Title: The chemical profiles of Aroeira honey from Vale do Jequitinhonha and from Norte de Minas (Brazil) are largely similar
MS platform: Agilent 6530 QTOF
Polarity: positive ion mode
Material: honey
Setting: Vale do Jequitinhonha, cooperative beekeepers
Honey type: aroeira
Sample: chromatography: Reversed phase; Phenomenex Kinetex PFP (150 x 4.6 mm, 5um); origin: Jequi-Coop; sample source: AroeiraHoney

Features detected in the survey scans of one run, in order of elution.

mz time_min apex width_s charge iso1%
121.029 5.47 2.2e3 7 - -
122.968 5.47 1.9e3 18 - -
438.196 5.48 1.3e3 8 - -
182.997 5.48 1.1e3 6 - -
140.956 5.49 2.1e3 50 - -
111.045 5.49 1.1e3 27 - -
478.388 5.50 1.2e3 7 - -
216.124 5.51 1.2e3 8 - -
102.128 5.52 2.4e3 54 - -
344.136 5.52 1.8e3 8 - -
456.208 5.53 2.6e3 14 1 23
109.029 5.53 1.3e3 15 - -
441.296 5.53 1.1e3 6 - -
299.114 5.54 2.0e3 5 - -
441.801 5.54 1.2e3 14 - -
161.980 5.54 1.1e3 4 - -
263.102 5.55 1.7e3 7 - -
175.087 5.55 1.1e3 8 - -
110.071 5.56 1.4e3 5 - -
116.931 5.56 1.3e3 10 - -
240.942 5.57 3.2e3 240 - -
221.093 5.57 1.3e3 6 - -
405.126 5.57 1.2e3 7 - -
291.072 5.58 1.1e3 6 - -
394.210 5.58 1.1e3 9 - -
289.088 5.59 1.2e3 5 - -
203.082 5.59 1.6e3 7 - -
193.931 5.59 1.5e3 14 - -
232.204 5.60 1.5e3 4 - -
320.122 5.61 2.5e3 6 - -
194.090 5.61 1.2e3 6 - -
241.944 5.62 2.7e3 427 - -
265.024 5.62 1.3e3 13 - -
154.974 5.62 1.1e3 9 - -
162.103 5.63 4.4e3 5 - -
144.066 5.63 1.2e3 7 - -
162.130 5.63 1.2e3 4 - -
170.082 5.63 1.1e3 7 - -
103.054 5.64 3.9e3 4 - -
100.932 5.65 1.9e3 17 - -
118.065 5.65 1.8e3 5 - -
275.113 5.65 1.4e3 7 - -
152.107 5.65 1.3e3 6 - -
265.024 5.65 1.3e3 13 - -
144.103 5.65 1.2e3 22 - -
341.265 5.65 1.1e3 11 - -
275.110 5.66 1.6e3 5 - -
141.961 5.66 1.2e3 5 - -
107.068 5.67 1.5e3 6 - -
273.184 5.67 1.2e3 18 - -
122.097 5.68 3.1e3 5 - -
109.944 5.68 1.7e3 3 - -
126.968 5.68 1.1e3 13 - -
105.035 5.68 1.1e3 4 - -
121.030 5.69 2.4e3 4 - -
194.118 5.69 2.2e3 23 - -
229.059 5.70 3.0e3 4 - -
315.157 5.70 1.6e3 5 - -
128.048 5.70 1.1e3 3 - -
339.157 5.70 1.7e3 5 - -
198.931 5.70 1.1e3 5 - -
234.150 5.71 2.1e3 45 - -
320.114 5.72 3.9e3 6 1 20
152.981 5.73 1.8e3 33 - -
445.799 5.73 1.7e3 9 - -
231.077 5.74 2.9e3 6 - -
203.082 5.74 1.3e3 3 - -
309.121 5.74 1.3e3 5 - -
130.066 5.75 1.9e3 8 - -
292.174 5.76 1.8e3 5 - -
234.154 5.76 1.7e3 3 - -
478.390 5.76 3.9e3 7 1 37
366.264 5.77 1.8e3 5 - -
234.906 5.77 1.1e3 5 - -
383.146 5.78 4.6e3 5 - -
121.030 5.79 1.5e3 3 - -
135.043 5.79 1.2e3 7 - -
133.065 5.81 1.1e3 14 - -
252.169 5.82 1.1e3 6 - -
130.123 5.82 1.1e3 8 - -
299.114 5.84 1.9e3 5 - -
207.031 5.84 1.2e3 4 - -
141.958 5.85 1.1e3 14 - -
290.112 5.86 1.6e3 5 - -
116.931 5.86 1.5e3 31 - -
126.962 5.87 1.1e3 4 - -
110.068 5.88 1.3e3 4 - -
316.994 5.88 1.2e3 20 - -
167.034 5.88 1.1e3 32 - -
124.040 5.89 1.3e3 9 - -
441.802 5.89 1.2e3 20 - -
265.026 5.89 1.1e3 4 - -
329.173 5.90 1.8e3 19 - -
414.270 5.90 1.6e3 33 - -
120.082 5.90 1.5e3 10 - -
161.061 5.90 1.4e3 3 - -
170.996 5.90 1.3e3 53 - -
109.943 5.91 1.8e3 3 - -
122.968 5.91 1.8e3 32 - -
297.240 5.91 1.6e3 15 - -
315.158 5.91 1.3e3 12 - -
273.183 5.91 1.3e3 7 - -
322.130 5.92 2.4e3 5 - -
365.105 5.92 1.5e3 16 - -
339.156 5.92 2.9e3 5 1 29
279.159 5.92 1.5e3 26 - -
234.157 5.94 2.5e3 12 - -
364.197 5.94 1.5e3 5 - -
144.102 5.94 1.1e3 6 - -
263.093 5.95 2.4e3 4 - -
543.186 5.95 1.6e3 3 - -
133.929 5.95 1.5e3 6 - -
252.171 5.95 1.3e3 13 - -
177.099 5.95 1.1e3 9 - -
132.045 5.95 1.1e3 7 - -
128.951 5.96 2.8e3 141 - -
130.065 5.96 1.7e3 5 - -
413.223 5.96 1.4e3 12 1 24
394.207 5.96 1.1e3 13 - -
123.045 5.96 1.1e3 5 - -
351.119 5.97 2.1e3 3 - -
265.021 5.97 1.2e3 7 - -
383.146 5.97 2.2e3 6 - -
224.128 5.97 2.0e3 5 - -
162.130 5.98 1.1e3 12 - -
214.144 5.99 2.5e3 28 - -
121.029 6.00 2.5e3 12 - -
175.919 6.00 1.9e3 8 - -
353.171 6.00 1.3e3 6 - -
176.092 6.01 2.5e3 28 - -
112.957 6.01 1.2e3 9 - -
229.157 6.02 1.5e3 3 - -
111.043 6.02 1.2e3 19 - -
273.186 6.02 1.1e3 9 - -
258.078 6.03 1.6e3 5 - -
140.956 6.03 1.9e3 43 - -
315.155 6.03 1.3e3 6 - -
250.212 6.04 1.8e3 4 - -
304.177 6.04 1.4e3 5 - -
131.930 6.05 3.8e3 186 - -
190.144 6.05 1.4e3 4 - -
365.104 6.07 1.3e3 4 - -
255.268 6.07 1.1e3 17 - -
127.039 6.08 1.5e3 39 - -
124.039 6.08 1.2e3 20 - -
229.154 6.08 1.4e3 11 - -
193.930 6.10 1.6e3 29 - -
313.174 6.10 1.2e3 6 - -
159.068 6.10 1.1e3 3 - -
265.021 6.11 1.3e3 4 - -
107.070 6.12 1.3e3 2 - -
154.976 6.12 1.2e3 10 - -
320.112 6.13 1.1e3 16 - -
308.113 6.13 2.1e3 5 - -
175.920 6.13 1.5e3 29 - -
141.002 6.14 2.2e3 24 - -
234.153 6.15 2.6e3 12 - -
207.033 6.15 1.4e3 6 - -
329.170 6.15 1.2e3 8 - -
445.797 6.16 1.9e3 33 - -
350.086 6.16 1.2e3 7 - -
180.102 6.17 3.5e3 5 - -
136.062 6.17 1.9e3 8 - -
274.167 6.17 1.1e3 4 - -
150.079 6.18 1.6e3 3 - -
129.102 6.18 1.2e3 5 - -
144.102 6.18 1.2e3 12 - -
490.193 6.19 3.4e3 5 - -
282.120 6.19 1.9e3 4 - -
166.959 6.19 1.3e3 9 - -
441.803 6.19 1.2e3 15 - -
365.133 6.19 1.9e3 4 - -
161.060 6.20 1.5e3 13 - -
188.081 6.21 1.3e3 5 - -
173.071 6.22 4.4e3 5 - -
194.118 6.22 3.1e3 26 - -
135.044 6.22 2.1e3 24 - -
166.959 6.22 1.6e3 24 - -
250.208 6.22 1.4e3 7 - -
394.207 6.22 1.1e3 9 - -
282.125 6.22 1.1e3 2 - -
352.198 6.23 1.2e3 4 - -
107.050 6.24 1.3e3 10 - -
339.155 6.24 1.2e3 5 - -
351.121 6.24 4.0e3 5 1 22
265.023 6.24 1.4e3 25 - -
413.222 6.24 1.2e3 9 - -
246.114 6.26 4.8e3 5 1 24
274.107 6.26 2.5e3 5 - -
265.127 6.26 1.5e3 5 - -
105.070 6.26 1.3e3 5 - -
309.123 6.26 1.1e3 9 - -
244.097 6.27 2.2e3 6 - -
330.149 6.27 1.4e3 4 - -
372.102 6.27 1.3e3 5 - -
275.112 6.27 1.2e3 5 - -
280.120 6.27 1.1e3 4 - -
246.112 6.28 4.5e3 4 - -
220.098 6.28 2.6e3 5 - -
110.070 6.28 2.0e3 18 - -
232.097 6.28 1.7e3 23 - -
174.091 6.28 1.6e3 6 - -
159.067 6.28 1.6e3 4 - -
162.086 6.28 1.3e3 4 - -
208.097 6.28 1.2e3 7 - -
126.948 6.28 1.1e3 4 - -
166.086 6.29 2.1e3 5 - -
142.064 6.29 1.3e3 5 - -
116.931 6.29 1.2e3 14 - -
119.050 6.29 1.2e3 9 - -
143.072 6.30 2.0e3 5 - -
131.071 6.30 1.6e3 4 - -
117.058 6.30 1.3e3 5 - -
153.043 6.30 1.1e3 4 - -
158.061 6.30 1.4e3 9 - -
115.053 6.30 1.4e3 4 - -
320.116 6.30 1.1e3 5 - -
176.089 6.30 1.1e3 6 - -
141.000 6.31 1.2e3 4 - -
129.102 6.31 1.2e3 2 - -
179.071 6.31 1.1e3 6 - -
276.145 6.31 1.1e3 5 - -
323.123 6.32 1.9e3 5 - -
112.955 6.32 1.5e3 40 - -
132.101 6.32 1.4e3 13 - -
339.154 6.34 1.7e3 4 - -
122.967 6.34 1.7e3 24 - -
369.272 6.37 2.6e3 3 1 17
141.003 6.37 1.8e3 20 - -
196.131 6.38 3.0e3 4 - -
312.232 6.39 1.1e3 8 - -
105.032 6.39 1.1e3 8 - -
158.061 6.44 1.3e3 6 - -
126.948 6.44 1.1e3 15 - -
150.111 6.46 1.5e3 10 - -
393.300 6.46 1.4e3 5 - -
114.128 6.46 1.3e3 6 - -
382.147 6.46 1.5e3 12 - -
112.999 6.46 1.1e3 3 - -
316.996 6.46 1.1e3 32 - -
136.076 6.47 1.6e3 3 - -
303.149 6.47 1.3e3 5 - -
170.996 6.47 1.1e3 15 - -
133.928 6.49 1.9e3 9 - -
365.106 6.49 1.6e3 8 - -
152.980 6.49 1.6e3 33 - -
445.797 6.49 1.3e3 8 - -
178.121 6.51 2.3e3 12 - -
134.893 6.51 2.0e3 43 - -
248.151 6.51 1.2e3 8 - -
652.241 6.51 1.6e3 9 1 33
320.113 6.51 1.1e3 8 - -
424.041 6.52 1.2e3 6 - -
179.089 6.53 2.5e3 10 - -
402.064 6.53 2.4e3 7 - -
310.083 6.53 1.4e3 5 - -
218.080 6.53 1.4e3 5 - -
388.078 6.53 1.4e3 12 - -
220.097 6.53 1.3e3 13 - -
122.096 6.54 3.1e3 34 - -
418.035 6.54 2.1e3 13 1 35
715.199 6.54 2.0e3 11 - -
554.151 6.54 1.5e3 5 - -
312.230 6.54 1.4e3 6 - -
217.104 6.55 2.4e3 11 - -
244.098 6.55 2.2e3 13 - -
247.116 6.55 1.1e3 8 - -
163.095 6.55 1.1e3 13 - -
699.231 6.56 3.6e3 10 1 40
464.063 6.56 3.1e3 16 1 25
133.085 6.56 2.2e3 11 - -
342.203 6.56 2.1e3 5 - -
293.177 6.56 1.6e3 13 - -
311.072 6.56 1.4e3 5 - -
364.185 6.56 1.1e3 4 - -
412.091 6.57 2.6e3 7 - -
721.216 6.57 1.1e3 5 - -
162.090 6.57 4.0e3 14 - -
709.188 6.57 3.3e3 7 1 31
228.102 6.57 1.7e3 8 - -
331.148 6.57 1.6e3 14 - -
112.039 6.57 1.3e3 15 - -
196.130 6.57 1.2e3 10 - -
280.118 6.58 2.8e3 6 - -
276.054 6.58 2.3e3 13 - -
144.080 6.58 2.3e3 16 - -
274.107 6.58 1.9e3 13 - -
162.131 6.58 1.4e3 13 - -
109.028 6.58 1.1e3 7 - -
127.039 6.59 2.5e3 17 - -
694.221 6.59 2.2e3 9 - -
298.128 6.59 2.1e3 6 - -
174.091 6.59 1.6e3 9 - -
250.107 6.59 1.4e3 13 - -
202.082 6.59 1.1e3 4 - -
145.050 6.59 1.1e3 12 - -
710.190 6.59 1.1e3 10 1 71
186.147 6.59 1.1e3 8 - -
268.118 6.60 3.1e3 5 - -
190.086 6.60 1.5e3 15 - -
480.036 6.60 1.2e3 13 - -
501.158 6.61 4.1e3 4 1 32
222.113 6.61 2.4e3 5 - -
117.057 6.61 1.7e3 7 - -
204.102 6.61 1.6e3 8 - -
379.185 6.61 1.2e3 4 - -
405.173 6.62 3.1e3 4 - -
382.058 6.62 2.1e3 12 - -
292.025 6.62 1.8e3 5 - -
150.092 6.62 1.7e3 14 - -
143.059 6.62 1.6e3 6 - -
320.109 6.62 1.3e3 6 - -
230.079 6.62 1.3e3 11 - -
677.240 6.62 1.2e3 10 1 62
517.176 6.62 1.1e3 3 - -
135.091 6.62 1.1e3 4 - -
499.165 6.62 1.7e3 5 - -
470.164 6.62 1.5e3 4 - -
1104.245 6.62 1.2e3 6 1 74
332.111 6.63 5.0e3 11 1 27
302.010 6.63 4.2e3 6 1 17
518.214 6.63 3.6e3 4 1 44
353.134 6.63 3.2e3 4 1 35
701.213 6.63 2.5e3 4 1 49
528.143 6.63 2.5e3 8 - -
351.178 6.63 2.2e3 5 - -
391.096 6.63 2.2e3 6 - -
529.153 6.63 2.0e3 5 - -
515.187 6.63 2.0e3 7 1 41
387.161 6.63 1.8e3 5 - -
547.141 6.63 1.8e3 5 - -
375.126 6.63 1.6e3 4 - -
542.184 6.63 1.5e3 4 - -
572.140 6.63 1.5e3 3 - -
679.233 6.63 1.5e3 7 - -
314.103 6.63 1.4e3 6 - -
467.087 6.63 1.4e3 4 1 43
721.217 6.63 1.1e3 4 - -
266.011 6.63 1.1e3 3 - -
148.076 6.64 4.9e3 5 - -
188.068 6.64 4.3e3 6 - -
385.084 6.64 3.6e3 4 1 32
553.145 6.64 2.1e3 4 - -
539.157 6.64 1.9e3 5 - -
467.092 6.64 1.7e3 5 1 34
373.106 6.64 1.7e3 9 - -
723.196 6.64 1.6e3 4 1 49
407.065 6.64 1.5e3 3 - -
314.098 6.64 1.4e3 11 - -
734.188 6.64 1.1e3 4 1 58
323.992 6.64 1.1e3 6 - -
250.039 6.65 1.7e3 6 - -
540.163 6.65 1.6e3 4 - -
317.983 6.65 1.6e3 6 - -
234.061 6.65 1.5e3 6 - -
451.112 6.65 1.3e3 6 - -
453.100 6.65 1.2e3 5 - -
753.166 6.65 1.2e3 4 - -
257.980 6.66 1.7e3 4 - -
554.144 6.66 1.3e3 6 - -
255.983 6.67 2.8e3 6 - -
299.114 6.67 2.5e3 7 - -
365.105 6.67 2.1e3 17 - -
392.097 6.67 1.8e3 6 1 25
202.096 6.67 1.6e3 2 - -
101.039 6.67 1.5e3 6 - -
321.097 6.67 1.4e3 3 - -
109.055 6.67 1.3e3 7 - -
339.105 6.67 2.9e3 9 1 26
454.171 6.67 1.7e3 3 - -
470.168 6.67 1.2e3 3 - -
243.120 6.67 1.1e3 5 - -
156.077 6.68 1.3e3 7 - -
391.284 6.69 1.8e3 10 - -
342.108 6.69 1.6e3 4 - -
321.136 6.70 2.6e3 4 - -
274.113 6.70 1.8e3 6 - -
365.108 6.70 1.7e3 14 - -
304.112 6.70 1.1e3 5 - -
401.191 6.71 1.5e3 11 - -
302.195 6.71 1.3e3 4 - -
264.170 6.73 1.5e3 4 - -
244.944 6.73 1.4e3 8 - -
366.211 6.73 1.4e3 6 - -
154.973 6.73 1.1e3 3 - -
178.121 6.73 1.1e3 5 - -
220.118 6.74 4.6e3 4 - -
202.108 6.74 2.6e3 4 - -
382.149 6.74 1.5e3 4 - -
119.051 6.74 1.5e3 9 - -
302.144 6.75 4.8e3 8 - -
121.028 6.75 2.7e3 24 - -
297.240 6.75 1.7e3 21 - -
184.098 6.75 1.7e3 5 - -
315.154 6.75 1.5e3 10 - -
137.964 6.75 1.2e3 5 - -
243.941 6.76 1.1e3 17 - -
231.085 6.76 1.1e3 5 - -
122.968 6.77 1.4e3 12 - -
393.202 6.78 2.3e3 4 1 37
